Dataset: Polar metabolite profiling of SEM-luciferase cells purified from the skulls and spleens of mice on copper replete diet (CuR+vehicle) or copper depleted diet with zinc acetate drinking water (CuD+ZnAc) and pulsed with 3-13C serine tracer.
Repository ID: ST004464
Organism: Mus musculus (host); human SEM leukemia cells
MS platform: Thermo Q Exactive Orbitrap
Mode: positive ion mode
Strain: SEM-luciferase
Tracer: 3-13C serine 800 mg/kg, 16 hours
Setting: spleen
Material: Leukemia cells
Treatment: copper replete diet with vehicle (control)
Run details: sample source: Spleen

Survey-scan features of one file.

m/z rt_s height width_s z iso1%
200.031 604 3.0e5 12 - -
134.026 604 1.8e5 10 - -
291.073 605 4.9e5 26 - -
178.992 605 1.5e5 6 - -
187.180 605 1.3e5 23 - -
380.318 605 1.1e5 7 - -
155.044 605 1.1e5 8 - -
183.039 605 1.1e5 9 - -
245.051 606 4.5e5 14 - -
729.072 606 2.9e5 12 - -
522.169 606 2.7e5 15 - -
178.070 606 2.3e5 22 - -
140.070 606 1.8e5 89 - -
333.031 606 1.7e5 48 - -
160.096 606 1.5e5 17 - -
419.091 606 1.4e5 16 - -
142.141 606 1.3e5 6 - -
376.952 606 1.3e5 10 - -
278.054 606 1.2e5 12 - -
192.137 606 1.0e5 7 - -
116.106 608 5.3e5 162 - -
518.223 608 2.6e5 17 - -
304.150 608 2.6e5 16 - -
174.039 608 2.3e5 38 - -
320.007 608 2.0e5 15 - -
278.985 608 1.3e5 12 - -
142.049 608 1.1e5 10 - -
722.476 609 6.1e5 146 - -
445.357 609 4.8e5 241 - -
277.046 609 3.3e5 15 - -
350.310 609 1.7e5 113 - -
171.004 609 1.6e5 9 - -
150.127 609 1.4e5 26 - -
752.483 609 1.4e5 6 - -
296.018 609 1.3e5 8 - -
184.138 609 1.1e5 5 - -
469.020 610 1.4e6 10 1 14
631.115 610 9.3e5 14 1 27
367.075 610 6.5e5 36 - -
893.100 610 3.6e5 9 - -
393.083 610 3.1e5 22 - -
610.035 610 2.7e5 10 - -
278.077 610 2.7e5 44 - -
322.099 610 2.1e5 12 - -
227.052 610 1.9e5 18 - -
370.115 610 1.7e5 18 - -
273.246 610 1.7e5 35 - -
413.370 610 1.4e5 26 - -
163.132 610 1.4e5 17 - -
382.045 610 1.4e5 9 - -
156.149 610 1.3e5 18 - -
165.018 610 1.2e5 13 - -
328.096 610 1.1e5 17 - -
159.148 610 1.0e5 13 - -
243.020 611 1.5e6 14 - -
342.087 611 1.1e6 30 1 14
868.109 611 9.6e5 12 1 42
261.029 611 5.5e5 14 - -
347.042 611 2.9e5 16 - -
174.127 611 1.5e5 40 - -
305.038 611 1.5e5 25 - -
577.380 611 1.5e5 34 - -
506.224 611 1.4e5 31 - -
621.407 611 1.3e5 29 - -
228.228 611 1.2e5 8 - -
155.081 611 1.0e5 15 - -
315.068 612 7.8e5 18 - -
225.013 612 2.1e5 13 - -
164.127 612 1.8e5 69 - -
310.980 612 1.2e5 8 - -
468.360 612 1.2e5 37 - -
193.001 612 1.0e5 8 - -
313.017 613 1.7e5 15 - -
141.065 613 1.6e5 25 - -
432.041 613 1.4e5 10 - -
196.096 613 1.3e5 20 - -
127.050 613 1.2e5 17 - -
388.011 614 4.1e5 13 - -
184.027 614 3.7e5 14 - -
240.239 614 1.6e5 188 - -
207.016 614 1.5e5 20 - -
386.143 614 1.2e5 9 - -
219.002 616 6.8e5 13 - -
237.011 616 3.0e5 13 - -
256.221 616 1.1e5 8 - -
954.038 617 7.5e5 8 1 40
670.971 617 6.2e5 16 - -
205.080 617 4.9e5 17 - -
790.010 617 3.7e5 9 - -
354.320 617 2.4e5 170 - -
350.055 617 1.9e5 33 - -
426.346 617 1.8e5 45 - -
292.104 617 1.6e5 5 - -
419.060 617 1.0e5 15 - -
273.029 618 9.5e5 17 - -
312.103 618 2.7e5 45 - -
138.068 618 1.8e5 38 - -
245.188 618 1.3e5 21 - -
184.064 619 4.2e5 25 - -
691.035 619 4.1e5 20 - -
438.195 619 2.4e5 107 - -
142.086 619 1.6e5 29 - -
442.338 619 1.6e5 70 - -
72.111 619 1.4e5 15 - -
180.065 619 1.3e5 22 - -
184.140 619 9.6e4 6 - -
650.992 620 4.8e5 20 - -
360.123 620 2.2e5 23 - -
72.113 620 1.9e5 17 - -
605.945 620 1.8e5 14 - -
213.158 620 1.4e5 20 - -
123.080 620 1.4e5 23 - -
658.868 620 1.3e5 6 - -
299.150 620 1.1e5 10 - -
507.938 621 1.3e6 15 - -
524.996 621 1.2e6 18 - -
627.914 621 5.8e5 16 1 32
449.993 621 4.0e5 21 - -
507.897 621 2.1e5 15 - -
855.036 621 1.7e5 11 - -
590.974 621 1.7e5 13 - -
546.965 621 1.6e5 9 - -
565.885 621 1.4e5 14 - -
164.066 621 1.3e5 16 - -
343.279 622 2.1e5 60 - -
655.022 622 1.3e5 9 - -
614.449 622 1.3e5 53 - -
737.960 624 3.9e5 13 1 44
551.933 624 2.7e5 24 - -
346.108 624 1.7e5 16 - -
746.572 624 1.6e5 30 - -
665.431 624 1.2e5 18 - -
203.061 624 1.2e5 18 - -
649.991 625 1.3e6 16 - -
601.916 625 6.7e5 17 - -
935.005 625 6.2e5 14 1 36
545.925 625 6.1e5 20 - -
560.890 625 5.9e5 15 - -
410.003 625 5.4e5 17 - -
530.938 625 4.5e5 14 - -
508.270 625 2.6e5 17 - -
186.015 625 2.2e5 14 - -
730.034 625 1.9e5 23 - -
114.115 625 1.7e5 101 - -
703.541 625 1.6e5 21 - -
566.023 625 1.6e5 9 - -
232.077 625 1.5e5 17 - -
142.122 625 1.5e5 17 - -
87.091 625 1.4e5 91 - -
605.912 625 1.4e5 6 - -
411.355 625 1.3e5 31 - -
324.203 625 1.3e5 10 - -
184.139 625 1.1e5 21 - -
216.025 625 1.1e5 8 - -
243.037 625 9.8e4 11 - -
247.088 626 8.3e5 23 1 16
588.975 626 7.0e5 18 1 36
563.887 626 3.6e5 14 1 58
586.943 626 3.6e5 13 - -
567.935 626 3.3e5 20 - -
810.568 626 3.2e5 54 1 57
126.999 626 3.1e5 17 - -
525.998 626 2.5e5 15 - -
507.660 626 2.4e5 16 - -
204.121 626 2.2e5 93 - -
156.101 626 1.7e5 58 - -
172.188 626 1.5e5 133 - -
533.965 626 1.4e5 13 - -
508.020 627 4.8e5 16 - -
137.058 627 3.0e5 67 - -
709.050 627 2.4e5 14 - -
752.483 627 1.5e5 104 - -
358.351 627 1.5e5 16 - -
650.434 627 1.5e5 15 - -
735.538 627 1.2e5 11 - -
189.195 627 1.2e5 14 - -
280.889 627 1.2e5 7 - -
100.075 627 1.1e5 16 - -
91.713 627 1.0e5 22 - -
213.096 628 4.9e5 46 - -
104.102 628 4.5e5 6 - -
531.936 628 3.8e5 17 - -
553.025 628 2.6e5 20 - -
461.332 628 2.2e5 105 - -
418.998 628 1.9e5 15 - -
832.008 628 1.7e5 16 - -
196.060 628 1.7e5 107 - -
577.380 628 1.6e5 77 - -
139.017 628 1.5e5 16 - -
602.920 628 1.5e5 11 - -
135.101 628 1.4e5 9 - -
163.132 628 1.4e5 88 - -
150.112 628 1.3e5 36 - -
298.103 629 2.8e5 10 - -
782.537 629 1.9e5 24 - -
200.183 629 1.8e5 70 - -
424.341 629 1.7e5 25 - -
151.096 629 1.6e5 133 - -
473.236 629 1.4e5 10 - -
610.993 629 1.4e5 10 - -
256.169 629 1.2e5 7 - -
491.059 629 1.2e5 10 - -
270.140 631 3.8e5 26 - -
435.194 631 2.0e5 125 - -
119.085 631 2.0e5 46 - -
205.189 631 1.7e5 93 - -
131.085 631 1.5e5 56 - -
489.332 631 1.4e5 9 - -
247.082 631 1.0e5 14 - -
567.028 632 1.5e6 15 1 21
262.043 632 1.2e6 125 - -
708.047 632 9.7e5 16 - -
191.065 632 7.8e5 17 - -
214.089 632 3.8e5 30 - -
307.021 632 3.2e5 17 - -
370.148 632 1.6e5 7 - -
350.060 632 1.2e5 6 - -
120.101 632 1.2e5 8 - -
123.040 632 1.1e5 16 - -
457.278 633 1.1e6 367 - -
734.028 633 4.3e5 8 - -
184.065 633 2.4e5 9 - -
251.179 633 2.1e5 104 - -
723.479 633 1.9e5 97 - -
190.107 633 1.8e5 177 - -
175.147 633 1.7e5 74 - -
156.138 633 1.7e5 127 - -
185.091 633 1.6e5 84 - -
254.102 633 1.4e5 60 - -
381.063 633 1.3e5 17 - -
267.187 633 1.3e5 15 - -
347.151 633 1.2e5 13 - -
112.075 633 1.2e5 11 - -
165.017 633 1.2e5 16 - -
472.099 633 1.1e5 13 - -
296.086 633 9.9e4 15 - -
97.028 634 9.8e5 21 - -
104.103 634 8.4e5 15 - -
97.026 634 4.7e5 22 - -
296.018 634 3.6e5 12 - -
292.972 634 3.3e5 16 - -
274.964 634 3.0e5 17 - -
178.950 634 2.4e5 17 - -
156.065 634 2.1e5 85 - -
119.035 634 2.1e5 17 - -
930.092 634 2.1e5 6 - -
604.983 634 2.0e5 10 - -
365.064 634 2.0e5 26 - -
226.068 634 1.5e5 48 - -
115.086 634 1.5e5 32 - -
96.044 634 1.2e5 50 - -
441.085 634 1.1e5 8 - -
141.065 634 1.1e5 9 - -
808.980 635 7.4e5 14 1 23
871.031 635 4.7e5 15 1 59
227.063 635 2.5e5 15 - -
826.007 635 2.4e5 12 - -
194.084 635 2.3e5 39 - -
392.028 635 1.9e5 12 - -
129.065 635 1.9e5 52 - -
933.957 635 1.8e5 14 - -
213.214 635 1.0e5 16 - -
545.994 636 1.1e6 14 1 14
209.152 636 2.1e5 82 - -
113.034 636 2.1e5 20 - -
200.127 636 1.4e5 18 - -
325.029 636 1.4e5 18 - -
128.034 636 1.4e5 18 - -
665.431 636 1.4e5 18 - -
187.180 636 1.3e5 68 - -
155.044 636 1.3e5 12 - -
127.050 636 1.1e5 12 - -
768.036 637 2.9e5 12 - -
154.044 637 1.1e5 13 - -
289.238 637 9.8e4 7 - -
391.024 639 8.8e5 17 - -
426.068 639 2.3e5 12 - -
442.939 639 1.8e5 16 - -
297.123 639 1.8e5 142 - -
150.127 639 1.5e5 25 - -
386.028 640 9.7e5 13 1 18
176.037 640 7.4e5 15 - -
412.367 640 5.4e5 125 - -
382.059 640 5.4e5 21 - -
286.239 640 4.9e5 280 - -
195.976 640 2.9e5 13 - -
106.113 640 2.7e5 37 - -
505.055 640 2.5e5 13 - -
581.018 640 2.0e5 9 - -
148.113 640 1.8e5 30 - -
158.026 640 1.6e5 13 - -
567.976 640 1.6e5 12 - -
115.050 640 1.5e5 57 - -
538.049 641 5.8e5 12 - -
746.065 641 3.6e5 14 - -
396.177 641 1.6e5 122 - -
247.160 641 1.5e5 150 - -
170.080 641 1.3e5 37 - -
260.045 641 1.3e5 7 - -
159.039 642 8.3e5 12 - -
303.036 642 5.9e5 33 - -
118.122 642 4.5e5 325 - -
88.039 642 4.4e5 14 - -
104.078 642 3.8e5 30 - -
363.075 642 3.1e5 56 - -
116.034 642 2.7e5 13 - -
887.306 642 2.7e5 13 - -
316.029 642 2.6e5 9 - -
274.006 642 2.3e5 16 - -
178.070 642 1.7e5 50 - -
184.066 642 1.7e5 12 - -
437.054 642 1.4e5 8 - -
189.195 642 1.2e5 9 - -
472.310 642 1.2e5 16 - -
768.000 642 1.1e5 13 - -
343.023 642 1.0e5 6 - -
104.110 643 1.0e6 25 - -
665.005 643 1.7e5 21 - -
892.262 643 1.6e5 13 - -
130.086 643 1.4e5 17 - -
160.180 643 1.4e5 15 - -
205.116 644 1.5e6 13 1 10
104.111 644 4.3e5 23 - -
870.279 644 2.6e5 21 1 42
684.222 644 2.3e5 29 - -
448.947 644 1.7e5 17 - -
221.011 644 1.5e5 7 - -
136.111 644 1.4e5 77 - -
198.112 644 1.1e5 18 - -
199.032 645 1.3e6 13 1 8
278.054 645 6.1e5 15 - -
104.113 645 3.0e5 23 - -
413.983 645 1.3e5 20 - -
225.013 647 1.4e6 13 - -
243.020 647 1.1e6 14 - -
350.056 647 1.8e5 16 - -
110.071 647 1.4e5 46 - -
248.071 647 1.3e5 17 - -
129.065 647 1.2e5 16 - -
112.075 647 9.8e4 17 - -
261.029 648 1.4e6 14 - -
283.009 648 1.3e6 13 - -
127.038 648 1.2e6 13 - -
207.003 648 7.4e5 13 - -
402.034 648 3.2e5 14 - -
345.022 648 2.9e5 23 - -
362.102 648 1.8e5 17 - -
386.073 648 1.7e5 24 - -
413.370 648 1.5e5 81 - -
419.059 648 1.3e5 16 - -
445.952 648 1.2e5 16 - -
256.221 648 1.0e5 20 - -
219.054 648 1.0e5 8 - -
375.095 649 1.5e6 16 1 20
260.189 649 4.3e5 18 - -
243.068 649 3.2e5 23 - -
119.085 649 2.5e5 95 - -
733.044 649 1.7e5 9 - -
472.100 649 1.7e5 24 - -
205.080 649 1.4e5 8 - -
319.100 649 1.3e5 12 - -
162.008 649 1.2e5 31 - -
200.127 649 1.1e5 30 - -
158.117 649 1.0e5 9 - -
104.103 650 1.0e6 35 - -
105.104 650 5.7e5 33 - -
104.135 650 3.5e5 10 - -
307.054 650 3.2e5 15 - -
104.114 650 1.6e5 32 - -
484.100 650 1.6e5 42 - -
205.033 650 1.4e5 57 - -
360.097 651 5.0e5 18 - -
309.029 651 2.7e5 54 - -
104.079 651 2.7e5 9 - -
319.147 651 2.5e5 13 - -
140.010 651 2.0e5 25 - -
252.987 651 2.0e5 54 - -
181.008 651 2.0e5 39 - -
156.080 651 1.2e5 39 - -
424.341 651 1.1e5 6 - -
224.125 651 1.0e5 7 - -
142.947 652 1.8e5 42 - -
104.115 652 1.4e5 15 - -
315.068 654 4.7e5 43 - -
382.111 654 1.3e5 31 - -
205.153 655 5.5e5 23 - -
618.541 655 2.7e5 27 - -
617.664 655 2.5e5 31 - -
449.051 655 2.2e5 13 - -
444.283 655 1.7e5 99 - -
109.101 655 1.2e5 22 - -
191.163 655 1.2e5 57 - -
618.040 656 1.1e6 27 - -
706.193 656 7.1e5 22 - -
431.077 656 4.2e5 14 - -
214.226 656 4.1e5 310 - -
428.359 656 3.9e5 308 - -
706.479 656 3.6e5 31 - -
987.889 656 2.5e5 9 - -
391.163 656 2.4e5 14 - -
